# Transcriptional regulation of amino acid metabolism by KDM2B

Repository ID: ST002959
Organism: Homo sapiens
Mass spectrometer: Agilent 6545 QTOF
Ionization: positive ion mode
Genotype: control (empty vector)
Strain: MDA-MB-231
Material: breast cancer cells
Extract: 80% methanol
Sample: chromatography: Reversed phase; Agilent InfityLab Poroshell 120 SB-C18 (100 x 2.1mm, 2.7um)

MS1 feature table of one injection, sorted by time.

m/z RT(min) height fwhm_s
208.0631 4.20 4.4e5 4
332.1801 4.20 2.0e5 5
187.0076 4.21 3.5e5 235
161.9811 4.21 3.3e5 313
168.0077 4.21 1.7e5 6
295.1284 4.22 8.7e5 4
311.1229 4.24 4.0e5 4
235.1685 4.24 1.7e5 53
104.1072 4.25 5.4e5 27
192.0864 4.26 2.1e5 5
167.9712 4.27 1.6e5 4
281.1487 4.28 1.4e6 4
261.1439 4.28 5.3e5 5
227.1022 4.28 4.2e5 5
251.0769 4.28 3.2e5 4
189.1227 4.28 1.9e5 5
160.0965 4.30 3.5e5 4
100.0759 4.31 1.6e6 153
247.1282 4.31 1.4e6 4
439.1814 4.31 4.8e5 4
333.1917 4.32 2.1e5 4
491.1433 4.33 4.2e5 4
215.0479 4.35 2.1e5 4
331.1248 4.38 1.6e5 4
260.1599 4.39 1.3e6 4
263.0686 4.39 3.0e5 6
84.9602 4.39 2.6e5 652
345.1110 4.39 1.9e5 4
190.1069 4.39 1.7e5 6
354.0780 4.40 2.0e5 4
464.7634 4.40 1.6e5 4
449.2229 4.42 2.6e5 4
434.1229 4.43 7.7e5 4
483.1200 4.43 4.5e5 4
204.0861 4.44 4.0e5 3
249.1439 4.44 1.8e5 4
254.0683 4.44 1.7e5 4
234.1329 4.44 1.6e5 14
352.6936 4.45 6.4e5 4
223.1070 4.48 3.9e5 4
